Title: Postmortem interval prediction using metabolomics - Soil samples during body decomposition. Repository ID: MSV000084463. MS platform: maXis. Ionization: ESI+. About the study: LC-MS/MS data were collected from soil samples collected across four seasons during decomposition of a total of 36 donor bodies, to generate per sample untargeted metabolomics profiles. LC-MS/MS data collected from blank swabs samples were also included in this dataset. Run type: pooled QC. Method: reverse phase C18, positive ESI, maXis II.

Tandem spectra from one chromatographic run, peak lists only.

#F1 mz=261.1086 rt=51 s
208.1602 (631) 223.0669 (1000) 225.1482 (281) 256.9556 (614)

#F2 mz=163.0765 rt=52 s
105.0252 (104) 105.0375 (164) 159.0764 (32) 163.0805 (1000)

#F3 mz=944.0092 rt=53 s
175.9699 (49) 312.9731 (67) 390.9701 (62) 426.9844 (33) 453.9691 (32) 470.1013 (52) 507.8871 (27) 677.9327 (60) 901.9404 (18) 916.8972 (33) 941.0029 (24) 941.4836 (37) 941.8156 (19) 944.0103 (1000)

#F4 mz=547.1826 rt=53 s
182.9535 (22) 233.0289 (25) 233.0808 (189) 261.1004 (22) 336.1463 (21) 337.0110 (23) 337.1017 (1000) 338.0549 (29) 338.1107 (268) 339.1039 (34) 339.1218 (41) 365.1121 (24) 492.0584 (22) 531.1533 (22)

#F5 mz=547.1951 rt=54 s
233.0186 (21) 233.0776 (128) 234.0803 (22) 337.1037 (1000) 338.1044 (136) 339.1058 (28)

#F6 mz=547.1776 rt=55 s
233.0826 (210) 234.0631 (22) 234.0811 (20) 336.9971 (41) 337.1021 (1000) 338.0460 (30) 338.1028 (326) 339.1049 (36) 378.2983 (37) 480.9346 (22)

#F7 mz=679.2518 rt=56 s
149.0641 (21) 337.0063 (39) 337.1046 (625) 338.1061 (139) 339.0976 (48) 365.0381 (38) 365.1366 (1000) 366.0501 (20) 366.1391 (297) 367.1497 (84) 368.1194 (22) 471.0645 (26)

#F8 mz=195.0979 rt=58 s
149.9462 (1000)

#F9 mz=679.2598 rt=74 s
243.1074 (30) 337.1025 (609) 338.0506 (66) 338.1080 (119) 339.1138 (23) 365.0002 (23) 365.1345 (1000) 366.1026 (81) 366.1385 (262) 367.1284 (38)

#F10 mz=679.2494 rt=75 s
337.1059 (534) 338.0629 (30) 338.1032 (119) 364.9919 (23) 365.1331 (1000) 366.0609 (23) 366.1407 (306) 367.1304 (60)

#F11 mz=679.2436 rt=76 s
337.0402 (22) 337.1039 (451) 338.1042 (71) 339.1007 (24) 365.0193 (22) 365.1359 (1000) 366.1422 (177) 367.1443 (23)

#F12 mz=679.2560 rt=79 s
337.0225 (23) 337.1059 (549) 338.0254 (22) 338.1115 (120) 339.1173 (23) 365.0511 (30) 365.1362 (1000) 366.1352 (271) 367.1050 (24) 367.1466 (44)

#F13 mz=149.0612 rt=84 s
105.0391 (213) 149.0616 (1000)

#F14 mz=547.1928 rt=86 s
131.9755 (27) 189.9271 (23) 232.9823 (33) 233.0685 (104) 269.2868 (24) 280.0690 (20) 337.0406 (68) 337.1016 (1000) 337.8818 (27) 337.9126 (22) 338.0677 (72) 338.1037 (147) 339.1122 (67) 365.1169 (29)

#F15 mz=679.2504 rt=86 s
244.2221 (24) 337.1046 (464) 338.0420 (39) 338.1115 (108) 339.1131 (26) 365.1345 (1000) 366.1310 (188) 367.0955 (30) 367.1345 (30)

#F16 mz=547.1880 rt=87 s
116.9357 (33) 233.0723 (182) 307.1949 (22) 337.0290 (98) 337.1052 (1000) 337.1619 (20) 338.0639 (68) 338.1061 (243) 338.1918 (29) 339.1053 (27)

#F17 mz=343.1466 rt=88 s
105.0338 (223) 148.1257 (54) 163.0339 (47) 163.0748 (1000) 164.0826 (134) 197.1136 (59) 283.2552 (56) 291.1315 (42) 325.9939 (30) 341.1017 (58) 341.1588 (24)

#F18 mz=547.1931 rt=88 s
77.9873 (35) 152.9808 (21) 233.0785 (141) 234.0869 (41) 337.1052 (1000) 338.0873 (149) 339.1108 (47)

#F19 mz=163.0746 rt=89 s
105.0312 (498) 163.0758 (1000)

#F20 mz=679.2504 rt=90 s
197.0537 (26) 337.1014 (472) 338.0657 (47) 338.1057 (71) 339.1198 (38) 364.9997 (20) 365.0465 (32) 365.1358 (1000) 366.1408 (198) 367.1338 (52)

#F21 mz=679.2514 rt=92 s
207.0299 (20) 333.2045 (27) 337.1051 (658) 338.1124 (154) 365.1362 (1000) 366.1378 (175) 366.9793 (24) 367.1255 (28) 367.1589 (34)

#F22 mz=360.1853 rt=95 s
105.0334 (59) 106.0427 (36) 163.0255 (67) 163.0757 (1000) 164.0630 (127) 164.0826 (134) 165.0872 (63) 221.1017 (55) 265.2422 (32) 318.2505 (47) 322.0755 (35) 337.0984 (40) 339.2057 (72) 357.1985 (48)

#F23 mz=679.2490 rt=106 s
337.1045 (497) 338.1089 (133) 365.0606 (75) 365.1360 (1000) 366.1409 (233)

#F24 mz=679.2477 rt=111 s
337.1028 (534) 338.0987 (89) 339.1091 (30) 365.0778 (122) 365.1343 (1000) 366.1400 (219) 367.1364 (48)

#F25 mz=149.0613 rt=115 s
77.0435 (76) 104.9718 (73) 105.0155 (88) 105.0337 (331) 105.8985 (24) 106.0324 (115) 121.9719 (20) 131.0319 (42) 149.0599 (1000)

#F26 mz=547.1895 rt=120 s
219.0632 (20) 233.0325 (25) 233.0760 (101) 234.0502 (32) 337.1021 (1000) 338.1122 (184) 339.1110 (40) 519.0309 (20) 526.9850 (21)

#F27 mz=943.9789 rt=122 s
233.0683 (720) 247.1268 (627) 299.9626 (506) 328.9601 (733) 337.1081 (666) 338.1102 (1000) 424.4672 (600) 454.9408 (573) 511.0053 (720) 531.1641 (480) 538.8828 (520) 609.1623 (706) 657.9558 (613) 921.4065 (666)

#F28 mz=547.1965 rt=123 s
233.0761 (129) 234.0482 (22) 337.1033 (1000) 338.1036 (191) 339.1133 (50) 509.2856 (23)

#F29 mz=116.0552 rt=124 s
75.6902 (59) 116.0544 (1000)

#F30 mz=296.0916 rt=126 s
171.1259 (873) 180.0794 (1000) 209.1571 (690) 215.0030 (451) 229.0893 (915) 235.1232 (930) 236.0757 (549) 239.2354 (563) 245.0721 (676) 262.2257 (592) 268.0556 (676) 275.0809 (704) 285.0405 (422)

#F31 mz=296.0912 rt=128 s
95.0832 (98) 134.1111 (136) 169.1042 (90) 209.1032 (106) 215.0040 (68) 222.9829 (170) 227.1268 (70) 236.0856 (124) 237.0679 (70) 246.0371 (100) 264.0600 (96) 268.0527 (174) 269.0763 (96) 296.0916 (1000)

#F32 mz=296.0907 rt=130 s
85.9214 (91) 95.0888 (118) 103.0698 (134) 105.0288 (156) 154.1051 (156) 160.9724 (134) 179.1387 (111) 181.0914 (131) 236.0582 (254) 268.0647 (101) 285.0746 (234) 286.0803 (121) 296.0904 (1000)

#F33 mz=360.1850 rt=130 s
105.0351 (244) 106.8533 (42) 149.0616 (50) 163.0114 (41) 163.0433 (191) 163.0766 (1000) 164.0785 (123) 191.0653 (50) 273.1819 (53) 300.9191 (56) 339.2143 (75) 343.1294 (57) 344.1366 (45) 358.2387 (45)

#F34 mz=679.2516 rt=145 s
301.0625 (29) 319.0847 (27) 337.0424 (74) 337.1008 (652) 338.0675 (38) 338.1120 (224) 365.0183 (25) 365.1356 (1000) 366.1444 (281) 367.1390 (31) 368.1196 (25) 373.0642 (28) 399.0464 (32) 515.0156 (28)

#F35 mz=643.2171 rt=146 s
243.0977 (33) 301.0723 (118) 302.0783 (29) 365.1355 (1000) 366.1404 (195) 367.1551 (26)

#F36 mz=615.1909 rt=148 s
156.0100 (46) 271.0325 (189) 273.0260 (33) 301.0698 (114) 303.0594 (39) 316.0033 (22) 337.1039 (1000) 338.0387 (24) 338.1041 (165) 339.1085 (21)

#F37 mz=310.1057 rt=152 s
177.0926 (62) 210.0462 (59) 210.0925 (142) 211.0437 (54) 238.0819 (327) 242.2349 (60) 251.1535 (63) 254.0836 (88) 270.0566 (58) 282.0702 (287) 291.1982 (58) 292.1663 (60) 295.2111 (59) 310.1046 (1000)

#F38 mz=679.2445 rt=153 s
337.1035 (527) 338.1051 (97) 365.0508 (54) 365.1338 (1000) 366.1365 (224) 367.1241 (25)

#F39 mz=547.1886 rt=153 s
233.0281 (27) 233.0790 (166) 234.0897 (22) 337.1021 (1000) 338.1022 (130) 339.1028 (40)

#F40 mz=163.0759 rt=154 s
93.0729 (76) 105.0313 (309) 140.9797 (39) 163.0788 (1000)

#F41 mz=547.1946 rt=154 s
88.0927 (28) 160.9860 (23) 233.0767 (122) 285.0508 (24) 293.0190 (21) 311.2009 (20) 313.0580 (22) 337.0372 (44) 337.1031 (1000) 338.1075 (212) 339.0915 (25) 365.1462 (20) 529.1671 (22)

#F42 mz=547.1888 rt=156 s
233.0751 (155) 337.0093 (30) 337.1056 (1000) 338.0958 (133) 339.0961 (42) 339.1206 (44) 545.2072 (20)

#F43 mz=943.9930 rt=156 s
223.0626 (37) 329.9364 (25) 331.2294 (35) 382.8868 (35) 440.9843 (40) 526.1445 (25) 566.9393 (32) 567.3582 (29) 594.8678 (47) 636.9651 (38) 657.8593 (34) 677.9711 (74) 696.9012 (29) 943.9980 (1000)

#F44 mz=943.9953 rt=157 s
365.1311 (49) 420.8263 (46) 424.4885 (68) 453.9312 (59) 539.2271 (62) 545.9641 (85) 553.9048 (55) 557.1396 (56) 565.9319 (57) 626.1445 (46) 629.9318 (45) 672.7317 (71) 677.9862 (57) 943.9882 (1000)

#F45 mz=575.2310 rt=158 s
178.9995 (51) 233.0602 (53) 261.0501 (46) 261.1077 (417) 262.1157 (53) 263.1082 (52) 265.1370 (42) 306.2435 (42) 311.0505 (39) 337.1028 (1000) 338.1065 (156) 357.2081 (43) 365.1349 (588) 366.1380 (123)

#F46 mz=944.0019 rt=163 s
236.9291 (934) 264.9786 (1000) 273.0194 (852) 370.9683 (639) 388.9206 (639) 389.9393 (787) 433.9430 (836) 458.8777 (770) 605.8442 (672) 627.2153 (819) 628.9521 (639) 632.9897 (836) 677.9208 (639) 941.6074 (655)

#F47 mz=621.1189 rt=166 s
270.9257 (32) 286.0307 (41) 321.2066 (33) 327.9798 (36) 337.1021 (1000) 338.1076 (236) 346.9761 (31) 358.9904 (48) 361.2555 (36) 371.9759 (34) 373.9520 (33) 477.9802 (37) 533.0547 (31) 594.9923 (32)

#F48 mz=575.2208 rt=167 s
216.2737 (66) 233.0707 (169) 261.1039 (256) 262.1087 (84) 337.0413 (98) 337.1083 (691) 338.1092 (221) 365.1320 (1000) 366.1419 (222) 476.9243 (54) 500.9824 (63) 517.2759 (56) 539.0484 (82) 542.1085 (58)

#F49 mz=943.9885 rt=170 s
324.7654 (37) 424.9829 (23) 487.2280 (40) 545.9312 (45) 550.6908 (35) 567.9515 (63) 732.1066 (30) 737.0074 (41) 750.8835 (40) 761.1390 (40) 789.9313 (54) 902.9775 (42) 941.2181 (28) 944.0008 (1000)

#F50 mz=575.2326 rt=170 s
233.0737 (80) 234.0859 (47) 261.0704 (84) 261.1117 (430) 262.1140 (77) 337.0071 (55) 337.1084 (800) 338.0756 (104) 338.1158 (219) 365.0797 (123) 365.1361 (1000) 366.1194 (140) 366.1424 (186) 514.8541 (50)

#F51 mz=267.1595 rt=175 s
239.0741 (93) 263.0817 (141) 267.1586 (1000)

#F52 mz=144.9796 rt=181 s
121.9143 (74) 121.9529 (90) 121.9715 (199) 122.0164 (248) 122.0996 (44) 132.9750 (60) 144.9830 (1000)

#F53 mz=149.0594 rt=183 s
105.0331 (156) 149.0581 (1000)

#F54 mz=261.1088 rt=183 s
245.1775 (26) 261.1074 (1000)

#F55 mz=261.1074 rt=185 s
141.0980 (32) 167.1158 (31) 237.1278 (38) 261.1097 (1000)

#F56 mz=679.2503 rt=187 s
337.1042 (671) 338.0633 (26) 338.0967 (62) 339.1145 (22) 365.1334 (1000) 366.1352 (201) 367.1432 (41)

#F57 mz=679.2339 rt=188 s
337.1046 (531) 338.1046 (121) 365.1347 (1000) 366.1364 (201) 367.1354 (44)

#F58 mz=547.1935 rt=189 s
233.0736 (130) 238.0743 (26) 337.1035 (1000) 338.0618 (45) 338.1066 (262) 339.1071 (37)

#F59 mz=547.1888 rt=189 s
227.0483 (22) 233.0768 (125) 262.1164 (24) 336.9592 (24) 337.0023 (33) 337.1012 (1000) 338.1104 (174) 339.1123 (38) 355.1331 (21)

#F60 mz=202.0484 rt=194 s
93.0664 (917) 105.0306 (896) 111.1181 (729) 155.0675 (1000) 184.1131 (917) 185.0747 (979)

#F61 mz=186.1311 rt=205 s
145.1087 (193) 167.1045 (149) 169.1298 (146) 170.0571 (208) 179.9787 (161) 181.1260 (96) 181.9539 (155) 186.1316 (1000)

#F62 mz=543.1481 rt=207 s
233.0756 (730) 234.0806 (100) 273.9203 (58) 277.8976 (74) 301.8924 (78) 319.9089 (71) 325.0099 (62) 333.0570 (1000) 334.0580 (276) 335.0458 (122) 337.0892 (212) 368.4522 (108) 424.4610 (93) 480.9464 (79)

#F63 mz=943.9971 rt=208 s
233.0653 (59) 333.0298 (65) 334.0298 (45) 351.0948 (58) 365.1457 (51) 366.1341 (67) 386.0456 (79) 395.4846 (65) 407.0675 (76) 657.9675 (44) 664.1114 (56) 684.8990 (58) 789.9685 (94) 943.9882 (1000)

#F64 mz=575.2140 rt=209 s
223.0757 (46) 233.0538 (72) 233.0781 (89) 244.1075 (54) 261.1126 (520) 262.1121 (99) 263.0734 (46) 266.1441 (49) 337.1051 (1000) 338.0431 (45) 338.1104 (276) 339.1133 (62) 365.1414 (901) 366.1465 (146)

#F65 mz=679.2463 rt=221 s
337.1027 (547) 338.1101 (67) 339.1063 (21) 365.1353 (1000) 366.1385 (196) 367.1176 (27) 367.1493 (35)

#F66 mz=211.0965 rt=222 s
105.0350 (460) 149.0571 (1000) 149.0896 (104) 156.0883 (152) 163.0219 (134) 165.0823 (101) 176.0979 (171) 178.9989 (198) 186.9602 (143) 193.1264 (131)

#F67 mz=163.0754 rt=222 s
105.0221 (140) 105.0354 (291) 106.0390 (274) 139.9817 (96) 163.0730 (1000)

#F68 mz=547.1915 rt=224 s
233.0791 (137) 234.0807 (21) 234.0945 (24) 336.9531 (35) 337.1052 (1000) 338.1110 (125) 339.1141 (25)

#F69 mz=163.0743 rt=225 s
91.0480 (78) 105.0266 (209) 105.0860 (27) 106.0294 (96) 163.0775 (1000)

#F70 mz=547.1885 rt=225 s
233.0537 (59) 233.0825 (107) 234.0725 (21) 337.1029 (1000) 338.0410 (25) 338.1074 (234) 342.8696 (21) 365.1186 (33) 500.4913 (21)

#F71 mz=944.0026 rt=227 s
233.0829 (585) 261.1168 (602) 337.1057 (512) 338.0767 (358) 344.8665 (504) 493.1871 (423) 501.1684 (260) 565.9417 (1000) 628.0994 (284) 631.0585 (301) 634.2524 (276) 647.1107 (398) 689.8996 (415) 790.0232 (293)

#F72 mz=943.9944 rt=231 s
93.0601 (160) 179.0537 (122) 182.1303 (93) 337.1067 (162) 425.0025 (76) 433.9067 (108) 437.2448 (80) 454.9524 (108) 571.1783 (84) 605.0532 (95) 661.3508 (97) 704.9423 (93) 726.9360 (72) 943.9867 (1000)

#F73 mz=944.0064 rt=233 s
234.0768 (106) 265.0172 (126) 277.0298 (110) 337.0905 (77) 366.1111 (89) 460.6941 (112) 505.0753 (91) 511.1620 (99) 555.2608 (112) 769.9928 (91) 795.1068 (79) 880.8652 (137) 889.0660 (81) 943.9971 (1000)

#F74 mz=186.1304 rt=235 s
95.0163 (260) 105.0336 (211) 123.0733 (232) 133.1037 (171) 145.1008 (475) 163.0674 (260) 163.1148 (679) 167.1042 (276) 167.1260 (220) 181.1269 (1000)

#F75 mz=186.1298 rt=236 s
105.0366 (129) 127.0828 (152) 141.0926 (175) 145.1067 (227) 146.0790 (137) 163.0516 (119) 163.0783 (98) 163.1149 (693) 163.9637 (173) 171.9797 (191) 179.9733 (162) 181.0112 (144) 181.1216 (124) 186.1261 (1000)

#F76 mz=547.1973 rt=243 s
233.0755 (117) 234.0812 (38) 251.0936 (25) 336.9040 (20) 337.0053 (57) 337.1016 (1000) 338.0563 (24) 338.1140 (199) 339.0989 (34)

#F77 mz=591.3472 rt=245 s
233.1330 (134) 234.1377 (24) 278.0904 (29) 278.1290 (32) 278.1889 (1000) 279.1960 (158) 280.1900 (30) 337.1037 (25)

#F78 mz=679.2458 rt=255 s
243.1053 (29) 337.0182 (21) 337.1009 (484) 338.1039 (58) 365.0460 (40) 365.1344 (1000) 366.1055 (44) 366.1411 (222)

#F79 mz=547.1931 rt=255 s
233.0485 (30) 233.0762 (131) 246.8601 (23) 267.1467 (21) 337.0356 (80) 337.1013 (1000) 338.0750 (40) 338.1089 (136) 339.1089 (48) 363.3553 (24) 383.0216 (26)

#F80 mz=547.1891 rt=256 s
233.0763 (149) 282.9832 (28) 337.0208 (22) 337.1018 (1000) 338.0174 (26) 338.1067 (259) 339.1160 (33) 365.1057 (24) 545.2825 (23)

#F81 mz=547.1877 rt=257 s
233.0805 (215) 234.0924 (54) 311.1432 (22) 337.1020 (1000) 338.0593 (47) 338.1088 (250) 339.1028 (67) 510.3249 (20) 525.0089 (20) 529.2662 (21)

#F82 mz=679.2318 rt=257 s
337.0243 (22) 337.1045 (720) 338.1033 (146) 339.1166 (37) 365.1346 (1000) 366.1395 (201) 367.1048 (22) 367.1430 (48)

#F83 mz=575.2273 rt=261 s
233.0646 (74) 233.0859 (192) 243.0986 (54) 261.1157 (409) 262.1041 (54) 317.0940 (55) 337.0981 (851) 338.0984 (209) 365.0817 (128) 365.1346 (1000) 366.1432 (165) 367.1084 (61) 367.1406 (115) 527.0219 (63)

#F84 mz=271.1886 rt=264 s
188.1437 (106) 211.0620 (73) 211.9617 (39) 215.0213 (102) 254.2267 (121) 271.1852 (1000)

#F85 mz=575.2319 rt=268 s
233.0833 (71) 261.1103 (541) 262.0751 (53) 262.1124 (92) 263.0939 (82) 264.0882 (50) 337.0496 (115) 337.1067 (969) 338.0708 (82) 338.1018 (94) 365.0334 (82) 365.1383 (1000) 366.0604 (47) 366.1386 (242)

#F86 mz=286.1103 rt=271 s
95.0809 (107) 96.0801 (89) 158.1012 (76) 167.1451 (95) 197.0058 (83) 209.1215 (138) 226.0367 (66) 227.1292 (68) 245.0642 (78) 267.0541 (93) 268.0119 (70) 268.0965 (1000) 269.0921 (264) 284.2594 (89)

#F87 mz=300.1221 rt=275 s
176.1157 (20) 184.1143 (54) 212.1059 (56) 233.0786 (30) 239.2191 (21) 262.9319 (25) 267.9799 (22) 268.0962 (1000) 269.1064 (170) 286.1023 (181) 287.1139 (72)

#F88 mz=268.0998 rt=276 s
181.0959 (436) 184.1118 (1000) 212.0936 (685) 214.1238 (315) 245.1076 (483) 251.1869 (262)

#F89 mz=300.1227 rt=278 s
184.1135 (68) 212.0892 (32) 212.1124 (33) 268.0115 (32) 268.0963 (1000) 269.0995 (172) 286.1048 (250) 287.1107 (70) 300.1217 (138)

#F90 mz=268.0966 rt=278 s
166.0670 (750) 184.1104 (654) 211.1882 (1000) 212.1030 (769) 213.1053 (730) 219.0584 (942) 251.1139 (750) 251.1522 (557) 266.2469 (961)

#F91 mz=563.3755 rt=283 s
115.0792 (29) 118.0897 (31) 149.0457 (30) 251.1260 (49) 263.0980 (25) 325.2108 (28) 330.9758 (29) 337.1038 (135) 415.1063 (33) 467.0724 (22) 471.0483 (25) 521.1432 (23) 539.0280 (27) 563.3735 (1000)
